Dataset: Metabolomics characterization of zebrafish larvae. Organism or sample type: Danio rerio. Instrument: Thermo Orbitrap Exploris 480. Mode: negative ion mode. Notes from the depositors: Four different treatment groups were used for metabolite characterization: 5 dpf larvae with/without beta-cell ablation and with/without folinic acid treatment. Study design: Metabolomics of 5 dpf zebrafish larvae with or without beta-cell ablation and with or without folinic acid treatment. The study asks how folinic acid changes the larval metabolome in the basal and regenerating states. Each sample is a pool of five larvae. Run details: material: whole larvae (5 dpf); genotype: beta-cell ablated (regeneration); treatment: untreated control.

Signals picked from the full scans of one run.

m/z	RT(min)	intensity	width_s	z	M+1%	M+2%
376.122	6.84	7.5e4	3	-	-	-
594.137	6.84	6.9e4	3	-	-	-
249.024	6.84	6.0e4	7	-	-	-
381.124	6.86	1.4e5	5	-	-	-
333.034	6.86	1.2e5	5	-	-	-
425.060	6.86	8.1e4	7	-	-	-
183.016	6.87	2.0e5	8	-	-	-
217.119	6.87	1.0e5	16	-	-	-
168.018	6.88	4.8e5	6	1	6	-
424.122	6.88	1.4e5	5	-	-	-
337.054	6.88	1.2e5	7	-	-	-
450.113	6.88	1.2e5	5	-	-	-
286.098	6.88	1.0e5	5	-	-	-
124.015	6.88	9.4e4	7	-	-	-
411.127	6.88	7.0e4	6	-	-	-
273.109	6.88	6.8e4	4	-	-	-
373.673	6.88	6.6e4	5	-	-	-
179.029	6.88	6.3e4	9	-	-	-
529.256	6.88	6.0e4	6	-	-	-
93.009	6.89	3.1e5	7	-	-	-
117.046	6.90	1.5e5	45	-	-	-
187.109	6.91	1.5e5	14	-	-	-
289.061	6.91	1.4e5	4	-	-	-
220.958	6.91	8.5e4	4	-	-	-
117.019	6.92	6.5e5	5	1	9	21
76.040	6.92	4.7e5	5	-	-	-
369.069	6.92	1.9e5	12	1	16	-
473.262	6.92	1.8e5	4	-	-	-
103.022	6.92	1.7e5	5	-	-	-
105.019	6.92	1.6e5	29	-	-	-
123.037	6.92	1.5e5	4	-	-	-
130.081	6.92	1.0e5	3	-	-	-
521.747	6.92	9.9e4	9	2	54	-
313.060	6.92	6.1e4	7	-	-	-
164.058	6.94	6.6e5	7	-	-	-
295.998	6.94	4.0e5	5	1	19	-
210.089	6.94	2.4e5	5	-	-	-
333.117	6.94	2.2e5	5	-	-	-
386.083	6.94	1.6e5	6	-	-	-
340.095	6.94	8.8e4	4	-	-	-
175.063	6.94	8.6e4	9	-	-	-
429.235	6.95	4.0e5	6	1	21	-
372.214	6.95	8.0e4	14	-	-	-
388.100	6.95	7.4e4	5	-	-	-
318.113	6.96	9.3e4	5	-	-	-
253.111	6.96	7.7e4	7	-	-	-
449.154	6.97	3.6e5	5	1	16	-
242.078	6.97	2.6e5	5	-	-	-
208.077	6.97	1.9e5	4	-	-	-
420.102	6.97	1.7e5	7	-	-	-
278.076	6.97	1.6e5	7	-	-	-
264.060	6.97	1.3e5	5	-	-	-
496.228	6.97	1.3e5	6	-	-	-
375.117	6.97	8.2e4	5	-	-	-
178.062	6.97	7.5e4	4	-	-	-
153.086	6.97	7.1e4	8	-	-	-
202.091	6.97	6.5e4	18	-	-	-
501.177	6.97	6.1e4	5	-	-	-
415.135	6.98	3.8e5	4	1	21	-
208.048	6.98	1.7e5	5	-	-	-
376.122	6.98	8.8e4	5	-	-	-
236.079	6.99	5.1e5	5	-	-	-
332.110	6.99	2.4e5	5	-	-	-
179.038	6.99	1.5e5	39	-	-	-
244.032	6.99	8.4e4	4	-	-	-
114.020	6.99	7.0e4	32	-	-	-
156.991	6.99	6.7e4	9	-	-	-
112.015	6.99	6.0e4	4	-	-	-
155.002	7.00	6.6e5	64	-	-	-
115.004	7.00	3.3e5	5	-	-	-
206.032	7.00	2.8e5	4	-	-	-
110.072	7.00	2.6e5	6	-	-	-
162.042	7.00	2.5e5	9	-	-	-
176.058	7.00	2.0e5	4	-	-	-
151.061	7.00	1.1e5	4	-	-	-
290.020	7.00	1.0e5	3	-	-	-
195.066	7.00	1.0e5	4	-	-	-
182.085	7.00	9.9e4	8	-	-	-
139.043	7.00	8.4e4	8	-	-	-
367.105	7.00	7.1e4	3	-	-	-
230.047	7.00	6.4e4	5	-	-	-
150.039	7.01	4.8e5	6	-	-	-
201.125	7.01	2.2e5	11	-	-	-
119.017	7.01	1.1e5	18	-	-	-
265.965	7.01	6.4e4	3	-	-	-
162.077	7.03	5.9e5	5	-	-	-
265.123	7.03	2.3e5	5	-	-	-
100.040	7.03	1.0e5	5	-	-	-
448.118	7.03	6.9e4	3	-	-	-
159.077	7.04	4.7e5	5	-	-	-
150.031	7.04	4.4e5	6	-	-	-
217.003	7.04	3.8e5	32	-	-	-
184.010	7.04	3.6e5	30	-	-	-
339.093	7.04	2.5e5	7	-	-	-
202.988	7.04	2.5e5	43	-	-	-
154.058	7.04	2.4e5	6	-	-	-
414.109	7.04	2.1e5	7	-	-	-
110.985	7.04	2.0e5	13	-	-	-
180.060	7.04	1.7e5	5	-	-	-
103.004	7.04	1.7e5	9	-	-	-
407.119	7.04	1.4e5	7	-	-	-
347.079	7.04	1.2e5	9	-	-	-
171.103	7.04	8.4e4	25	-	-	-
186.008	7.04	6.8e4	9	-	-	-
131.035	7.05	1.4e5	7	-	-	-
102.056	7.05	6.5e4	4	-	-	-
203.020	7.06	1.4e5	10	-	-	-
213.124	7.06	7.2e4	9	-	-	-
180.053	7.07	3.7e5	6	-	-	-
203.076	7.07	1.7e5	7	-	-	-
416.109	7.07	1.2e5	5	-	-	-
203.133	7.07	9.5e4	8	-	-	-
358.114	7.07	9.2e4	7	-	-	-
157.087	7.07	9.1e4	43	-	-	-
141.017	7.08	4.2e5	32	-	-	-
641.090	7.08	3.8e5	86	1	45	-
196.057	7.08	2.1e5	11	-	-	-
145.051	7.08	1.6e5	7	-	-	-
129.056	7.08	1.3e5	34	-	-	-
248.054	7.08	1.3e5	8	-	-	-
181.064	7.09	2.7e5	3	-	-	-
399.128	7.09	2.3e5	4	-	-	-
478.220	7.09	1.8e5	3	-	-	-
391.151	7.09	1.4e5	3	-	-	-
342.167	7.09	1.3e5	14	-	-	-
136.033	7.09	1.3e5	11	-	-	-
111.009	7.09	1.1e5	8	-	-	-
388.100	7.09	1.0e5	4	-	-	-
109.030	7.09	9.1e4	13	-	-	-
226.178	7.09	6.5e4	12	-	-	-
383.122	7.10	7.0e5	4	1	14	-
214.075	7.10	7.0e5	9	-	-	-
152.083	7.10	6.8e5	4	-	-	-
293.114	7.10	6.1e5	6	1	10	-
110.072	7.10	4.2e5	3	-	-	-
403.556	7.10	4.2e5	5	2	25	-
295.998	7.10	4.0e5	3	-	-	-
262.070	7.10	3.9e5	4	-	-	-
155.035	7.10	3.8e5	10	-	-	-
188.033	7.10	3.4e5	7	-	-	-
275.088	7.10	3.1e5	7	-	-	-
178.051	7.10	2.9e5	5	-	-	-
255.113	7.10	2.7e5	5	-	-	-
187.025	7.10	2.6e5	9	-	-	-
298.093	7.10	2.5e5	5	-	-	-
237.092	7.10	2.4e5	5	-	-	-
153.019	7.10	2.3e5	7	-	-	-
282.005	7.10	2.3e5	5	-	-	-
382.114	7.10	1.9e5	6	-	-	-
245.078	7.10	1.8e5	6	-	-	-
395.158	7.10	1.8e5	2	-	-	-
449.076	7.10	1.7e5	5	-	-	-
479.167	7.10	1.5e5	3	-	-	-
251.063	7.10	1.4e5	5	-	-	-
83.025	7.10	1.4e5	22	-	-	-
358.198	7.10	1.2e5	5	-	-	-
302.981	7.10	1.0e5	8	-	-	-
140.012	7.10	9.9e4	5	-	-	-
159.030	7.10	8.6e4	15	-	-	-
314.172	7.10	7.9e4	7	-	-	-
338.056	7.10	7.4e4	5	-	-	-
235.046	7.10	7.2e4	7	-	-	-
127.015	7.10	5.9e4	17	-	-	-
333.077	7.12	4.1e5	8	-	-	-
116.071	7.12	4.0e5	3	-	-	-
208.061	7.12	3.4e5	5	-	-	-
178.066	7.12	3.1e5	3	-	-	-
417.079	7.12	2.1e5	3	-	-	-
127.040	7.12	2.0e5	11	-	-	-
406.111	7.12	1.5e5	5	-	-	-
258.146	7.12	1.3e5	4	-	-	-
119.050	7.12	1.2e5	5	-	-	-
838.173	7.12	1.2e5	5	-	-	-
376.136	7.12	9.9e4	5	-	-	-
292.036	7.12	9.7e4	3	-	-	-
173.046	7.12	6.4e4	10	-	-	-
99.009	7.13	6.3e5	14	-	-	-
279.099	7.13	4.7e5	5	-	-	-
201.040	7.13	4.5e5	14	-	-	-
190.094	7.13	2.9e5	6	-	-	-
332.125	7.13	2.8e5	5	-	-	-
195.074	7.13	2.1e5	4	-	-	-
318.101	7.13	2.0e5	4	-	-	-
75.009	7.13	1.9e5	17	-	-	-
182.997	7.13	1.1e5	5	-	-	-
97.029	7.13	1.1e5	9	-	-	-
344.183	7.13	9.2e4	8	-	-	-
111.020	7.13	7.7e4	19	-	-	-
74.025	7.13	6.6e4	9	-	-	-
327.063	7.14	2.9e5	4	-	-	-
117.019	7.14	1.1e5	5	-	-	-
179.051	7.14	7.4e4	9	-	-	-
328.071	7.15	6.0e5	4	-	-	-
271.004	7.15	5.5e5	5	-	-	-
360.130	7.15	3.3e5	5	-	-	-
201.026	7.15	2.6e5	26	-	-	-
499.051	7.15	2.4e5	3	-	-	-
79.957	7.15	1.1e5	5	-	-	-
166.018	7.15	8.3e4	6	-	-	-
71.014	7.15	8.2e4	11	-	-	-
223.072	7.15	7.6e4	5	-	-	-
305.063	7.15	7.1e4	7	-	-	-
171.103	7.15	7.0e4	11	-	-	-
395.572	7.16	5.2e5	5	-	-	-
794.157	7.16	2.3e5	4	-	-	-
251.018	7.16	2.0e5	4	-	-	-
793.155	7.16	1.4e5	3	-	-	-
330.167	7.16	1.2e5	8	-	-	-
160.038	7.16	1.1e5	20	-	-	-
399.188	7.16	1.1e5	4	-	-	-
382.551	7.16	8.6e4	5	-	-	-
299.055	7.17	4.6e5	3	-	-	-
104.043	7.17	2.2e5	54	-	-	-
257.078	7.17	1.9e5	4	-	-	-
565.121	7.17	9.3e4	5	-	-	-
304.070	7.17	7.7e4	3	-	-	-
156.030	7.18	5.8e5	4	-	-	-
175.038	7.18	3.4e5	4	-	-	-
121.082	7.18	3.3e5	5	-	-	-
181.058	7.18	3.3e5	4	-	-	-
231.062	7.18	3.0e5	4	-	-	-
154.018	7.18	1.7e5	5	-	-	-
395.071	7.18	1.6e5	4	-	-	-
349.089	7.18	1.3e5	3	-	-	-
154.051	7.18	6.5e4	5	-	-	-
151.043	7.19	6.4e5	4	-	-	-
261.073	7.19	5.5e5	4	-	-	-
88.040	7.19	4.5e5	5	-	-	-
473.225	7.19	2.7e5	4	-	-	-
317.085	7.19	2.6e5	4	-	-	-
115.040	7.19	2.1e5	36	-	-	-
350.095	7.19	1.9e5	3	-	-	-
376.119	7.19	1.7e5	5	-	-	-
296.135	7.19	1.6e5	5	-	-	-
205.035	7.19	1.1e5	11	-	-	-
273.966	7.19	1.1e5	4	-	-	-
217.035	7.19	9.8e4	11	-	-	-
112.040	7.19	8.9e4	4	-	-	-
133.033	7.19	7.6e4	4	-	-	-
243.062	7.21	2.5e5	3	-	-	-
299.103	7.21	2.0e5	3	-	-	-
93.021	7.21	1.8e5	7	-	-	-
873.059	7.21	1.6e5	3	-	-	-
219.015	7.21	1.4e5	9	-	-	-
138.971	7.21	1.3e5	4	-	-	-
302.099	7.21	1.3e5	4	-	-	-
212.060	7.21	1.2e5	4	-	-	-
260.969	7.21	1.2e5	4	-	-	-
372.116	7.21	1.2e5	3	-	-	-
264.036	7.21	1.1e5	3	-	-	-
277.086	7.21	1.0e5	5	-	-	-
158.021	7.21	9.1e4	5	-	-	-
198.075	7.21	6.2e4	3	-	-	-
89.036	7.22	5.5e5	5	-	-	-
147.030	7.22	4.9e5	16	-	-	-
129.019	7.22	4.6e5	14	-	-	-
392.673	7.22	4.2e5	4	2	44	-
399.680	7.22	3.9e5	4	2	37	-
351.102	7.22	2.9e5	4	-	-	-
362.115	7.22	2.6e5	3	-	-	-
345.079	7.22	2.4e5	4	-	-	-
227.091	7.22	1.9e5	4	-	-	-
379.111	7.22	1.6e5	4	-	-	-
874.062	7.22	1.5e5	3	-	-	-
352.997	7.22	1.5e5	3	-	-	-
786.352	7.22	1.3e5	3	-	-	-
115.015	7.22	1.2e5	5	-	-	-
72.009	7.22	1.0e5	4	-	-	-
553.263	7.22	9.2e4	4	-	-	-
873.394	7.22	7.9e4	5	-	-	-
176.020	7.22	7.2e4	3	-	-	-
433.593	7.22	6.9e4	3	-	-	-
311.075	7.22	6.6e4	3	-	-	-
303.083	7.23	6.7e5	3	1	13	-
78.959	7.23	6.7e5	3	-	-	-
349.572	7.23	6.3e5	3	-	-	-
439.220	7.23	5.3e5	4	1	30	-
701.154	7.23	4.2e5	3	-	-	-
165.040	7.23	3.5e5	7	-	-	-
309.110	7.23	2.9e5	3	-	-	-
388.173	7.23	2.6e5	3	-	-	-
448.590	7.23	2.5e5	5	-	-	-
873.728	7.23	2.5e5	4	-	-	-
255.014	7.23	2.5e5	3	-	-	-
285.073	7.23	2.4e5	3	-	-	-
359.156	7.23	2.3e5	3	-	-	-
677.330	7.23	2.2e5	3	-	-	-
456.210	7.23	2.1e5	5	1	35	-
554.246	7.23	2.1e5	3	-	-	-
459.209	7.23	1.6e5	3	-	-	-
173.093	7.23	1.5e5	3	-	-	-
272.161	7.23	1.5e5	4	-	-	-
448.089	7.23	1.4e5	5	-	-	-
700.151	7.23	1.3e5	3	-	-	-
316.035	7.23	1.3e5	4	-	-	-
298.024	7.23	1.3e5	6	-	-	-
471.210	7.23	1.3e5	4	-	-	-
103.004	7.23	1.2e5	5	-	-	-
676.328	7.23	1.2e5	3	-	-	-
370.137	7.23	1.2e5	3	-	-	-
544.263	7.23	1.2e5	3	-	-	-
399.046	7.23	1.2e5	3	-	-	-
283.022	7.23	1.1e5	3	-	-	-
858.052	7.23	1.0e5	2	3	186	-
351.057	7.23	1.0e5	3	-	-	-
387.595	7.23	9.4e4	3	-	-	-
374.157	7.23	9.3e4	5	-	-	-
278.052	7.23	8.4e4	3	-	-	-
271.108	7.23	7.5e4	3	-	-	-
331.071	7.23	6.9e4	3	-	-	-
360.071	7.24	5.4e5	5	-	-	-
308.099	7.24	5.2e5	4	-	-	-
347.049	7.24	4.9e5	3	-	-	-
223.046	7.24	4.2e5	4	-	-	-
492.712	7.24	3.6e5	3	2	41	-
485.705	7.24	3.3e5	4	2	43	-
457.194	7.24	2.8e5	5	2	41	-
218.034	7.24	2.6e5	7	-	-	-
549.230	7.24	2.1e5	3	-	-	-
476.091	7.24	1.8e5	3	-	-	-
419.702	7.24	1.8e5	3	2	52	-
301.119	7.24	1.4e5	3	-	-	-
349.070	7.24	1.3e5	5	-	-	-
464.202	7.24	1.3e5	3	-	-	-
316.151	7.24	1.3e5	7	-	-	-
297.016	7.24	1.3e5	4	-	-	-
585.252	7.24	1.3e5	4	-	-	-
356.183	7.24	1.2e5	5	-	-	-
548.227	7.24	1.1e5	3	-	-	-
203.020	7.24	9.5e4	5	-	-	-
344.096	7.24	7.3e4	4	-	-	-
182.085	7.24	7.3e4	5	-	-	-
843.716	7.24	6.3e4	3	-	-	-
394.038	7.25	5.2e5	4	-	-	-
376.064	7.25	3.3e5	4	-	-	-
382.039	7.25	2.6e5	5	-	-	-
475.130	7.25	2.2e5	3	-	-	-
136.024	7.25	2.0e5	6	-	-	-
360.178	7.25	2.0e5	5	-	-	-
156.997	7.25	1.7e5	6	-	-	-
325.055	7.25	1.6e5	3	-	-	-
98.972	7.25	1.3e5	5	-	-	-
381.107	7.25	1.2e5	3	-	-	-
332.146	7.25	8.2e4	7	-	-	-
481.107	7.25	7.6e4	3	-	-	-
176.949	7.25	6.8e4	3	-	-	-
393.129	7.26	4.7e5	5	-	-	-
344.015	7.26	4.6e5	4	-	-	-
625.119	7.26	3.0e5	4	-	-	-
347.025	7.26	3.0e5	3	-	-	-
519.064	7.26	2.9e5	3	-	-	-
310.036	7.26	2.8e5	3	-	-	-
534.083	7.26	2.4e5	3	-	-	-
182.013	7.26	2.4e5	4	-	-	-
169.994	7.26	2.1e5	6	-	-	-
404.976	7.26	2.0e5	3	-	-	-
567.141	7.26	1.8e5	3	-	-	-
844.384	7.26	1.8e5	4	-	-	-
331.947	7.26	1.5e5	3	-	-	-
251.974	7.26	1.3e5	3	-	-	-
231.968	7.26	1.1e5	3	-	-	-
515.638	7.26	1.1e5	4	-	-	-
392.126	7.26	9.9e4	4	-	-	-
389.168	7.26	9.0e4	3	-	-	-
396.128	7.26	7.6e4	3	-	-	-
363.020	7.27	3.6e5	4	-	-	-
347.013	7.27	3.6e5	3	-	-	-
412.112	7.27	3.3e5	5	-	-	-
249.978	7.27	2.9e5	5	-	-	-
342.000	7.27	2.6e5	3	-	-	-
412.078	7.27	2.5e5	5	-	-	-
233.963	7.27	1.8e5	2	-	-	-
120.070	7.27	1.5e5	4	-	-	-
312.558	7.27	1.4e5	3	-	-	-
254.004	7.27	1.4e5	3	-	-	-
844.718	7.27	1.3e5	3	-	-	-
530.247	7.27	1.3e5	3	-	-	-
411.576	7.27	1.2e5	4	-	-	-
392.053	7.27	1.1e5	3	-	-	-
308.038	7.27	9.9e4	3	-	-	-
452.224	7.28	6.7e5	4	-	-	-
413.043	7.28	5.2e5	6	-	-	-
507.061	7.28	3.9e5	3	-	-	-
271.926	7.28	3.7e5	5	-	-	-
259.076	7.28	3.6e5	3	-	-	-
377.166	7.28	3.2e5	4	-	-	-
174.005	7.28	2.6e5	5	-	-	-
263.071	7.28	2.6e5	5	-	-	-
380.023	7.28	2.1e5	5	-	-	-
451.220	7.28	2.0e5	3	-	-	-
174.099	7.28	1.8e5	3	-	-	-
357.994	7.28	1.8e5	3	-	-	-
322.045	7.28	1.4e5	2	-	-	-
336.058	7.28	1.0e5	4	-	-	-
147.019	7.28	7.3e4	7	-	-	-
392.023	7.28	6.1e4	3	-	-	-
361.062	7.30	7.0e5	4	-	-	-
297.086	7.30	6.8e5	4	-	-	-
195.051	7.30	6.2e5	9	-	-	-
285.113	7.30	5.9e5	5	-	-	-
